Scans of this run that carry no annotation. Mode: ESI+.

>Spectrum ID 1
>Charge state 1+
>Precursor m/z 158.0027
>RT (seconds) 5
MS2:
(125.002, 1000)
(106.992, 492)
(97.007, 424)
(78.997, 105)
(128.951, 84)
(55.935, 77)
(146.961, 44)
(135.945, 42)
(153.956, 26)
(158.003, 19)
(88.968, 18)
(90.948, 18)
(125.961, 17)
(84.960, 16)
//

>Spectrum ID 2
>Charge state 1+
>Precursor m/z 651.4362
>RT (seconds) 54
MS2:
(261.055, 1000)
(447.134, 501)
(188.070, 372)
(279.065, 283)
(205.098, 164)
(262.058, 61)
(243.045, 60)
//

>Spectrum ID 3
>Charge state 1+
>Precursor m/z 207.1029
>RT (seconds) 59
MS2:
(189.074, 1000)
(147.063, 759)
(146.060, 233)
(190.076, 173)
(145.084, 138)
(160.095, 82)
(148.066, 81)
(119.068, 80)
(184.969, 59)
(171.063, 51)
(133.084, 47)
(118.065, 42)
(188.070, 36)
(144.081, 29)
//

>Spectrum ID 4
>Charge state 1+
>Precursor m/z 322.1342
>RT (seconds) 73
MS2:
(303.141, 1000)
(322.131, 365)
(304.144, 293)
(144.081, 148)
(233.070, 112)
(277.095, 106)
(207.054, 94)
(163.028, 72)
(263.136, 66)
(251.081, 55)
(305.146, 48)
(189.043, 40)
(278.100, 30)
(185.107, 25)
//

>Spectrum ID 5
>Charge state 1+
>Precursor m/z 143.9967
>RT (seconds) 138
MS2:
(84.960, 1000)
(102.970, 237)
(99.044, 129)
(120.981, 105)
(107.025, 78)
(98.020, 66)
(56.965, 63)
(122.019, 52)
(121.023, 51)
(98.096, 42)
(120.024, 40)
(71.049, 36)
(127.039, 30)
(79.018, 23)
//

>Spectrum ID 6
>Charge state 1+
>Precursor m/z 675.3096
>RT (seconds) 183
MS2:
(233.070, 1000)
(629.306, 853)
(277.095, 751)
(207.054, 684)
(251.080, 565)
(163.028, 390)
(189.043, 323)
(321.122, 219)
(365.148, 141)
(259.084, 107)
(303.110, 103)
(145.017, 85)
(119.001, 77)
(409.175, 75)
//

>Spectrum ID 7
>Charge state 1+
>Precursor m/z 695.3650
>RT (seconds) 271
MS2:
(280.117, 1000)
(73.029, 403)
(252.123, 280)
(208.097, 118)
(281.121, 61)
(343.165, 53)
(264.123, 40)
(301.154, 36)
(387.191, 33)
(89.060, 28)
(427.186, 21)
(133.086, 17)
(253.126, 15)
(162.091, 13)
//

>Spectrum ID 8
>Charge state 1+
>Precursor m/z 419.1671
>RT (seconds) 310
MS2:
(391.146, 1000)
(373.135, 413)
(409.156, 108)
(392.149, 69)
(414.161, 55)
(337.111, 46)
(355.123, 36)
(364.130, 28)
(374.138, 25)
(221.154, 23)
(81.069, 22)
(382.141, 21)
(396.150, 18)
(130.065, 18)
//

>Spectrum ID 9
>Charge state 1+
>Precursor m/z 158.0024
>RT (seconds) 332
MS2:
(125.002, 1000)
(97.007, 436)
(106.992, 416)
(78.997, 77)
(112.112, 29)
(148.018, 21)
(158.003, 16)
(112.075, 15)
(130.008, 14)
(86.096, 11)
(102.091, 10)
(120.023, 10)
//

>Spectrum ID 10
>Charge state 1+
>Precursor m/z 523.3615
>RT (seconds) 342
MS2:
(132.102, 1000)
(86.096, 642)
(130.086, 169)
(175.148, 113)
(269.210, 58)
(119.085, 48)
(81.070, 44)
(95.085, 37)
(133.101, 30)
(69.070, 30)
(176.151, 28)
(105.070, 24)
(93.070, 24)
(107.085, 22)
//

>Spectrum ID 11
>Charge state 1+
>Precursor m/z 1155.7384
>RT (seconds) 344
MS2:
(371.162, 1000)
(372.165, 355)
(373.160, 114)
(81.033, 93)
(93.070, 42)
(155.070, 41)
(81.070, 39)
(131.085, 34)
(95.049, 29)
(105.069, 29)
(79.054, 28)
(413.266, 27)
(357.279, 26)
(89.060, 26)
//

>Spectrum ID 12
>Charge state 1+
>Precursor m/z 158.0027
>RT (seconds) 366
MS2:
(125.002, 1000)
(97.008, 441)
(106.992, 431)
(112.112, 78)
(78.997, 77)
(112.076, 34)
(86.096, 29)
(102.091, 26)
(69.070, 24)
(148.018, 21)
(97.065, 20)
(158.003, 19)
(130.008, 16)
(102.055, 16)
//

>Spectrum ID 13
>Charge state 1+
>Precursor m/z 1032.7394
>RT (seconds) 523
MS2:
(199.169, 1000)
(227.200, 948)
(171.138, 206)
(255.231, 180)
(89.060, 78)
(95.085, 48)
(228.204, 45)
(57.070, 42)
(71.086, 39)
(81.070, 33)
(200.172, 31)
(133.086, 31)
(85.101, 25)
(67.054, 25)
//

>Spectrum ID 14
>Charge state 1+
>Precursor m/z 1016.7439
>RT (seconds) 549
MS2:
(227.201, 1000)
(199.169, 189)
(255.231, 174)
(228.204, 41)
(89.060, 27)
(57.070, 25)
(95.085, 22)
(71.086, 15)
(271.226, 13)
(81.070, 13)
(133.086, 12)
(85.101, 11)
(109.101, 11)
//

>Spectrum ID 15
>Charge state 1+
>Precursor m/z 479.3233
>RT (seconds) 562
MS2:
(479.323, 1000)
(98.984, 557)
(124.937, 291)
(311.135, 125)
(311.294, 31)
(100.988, 27)
(142.948, 25)
(435.015, 24)
(405.669, 23)
(201.012, 21)
(138.872, 19)
//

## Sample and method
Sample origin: Homo sapiens
MS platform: Q Exactive
Study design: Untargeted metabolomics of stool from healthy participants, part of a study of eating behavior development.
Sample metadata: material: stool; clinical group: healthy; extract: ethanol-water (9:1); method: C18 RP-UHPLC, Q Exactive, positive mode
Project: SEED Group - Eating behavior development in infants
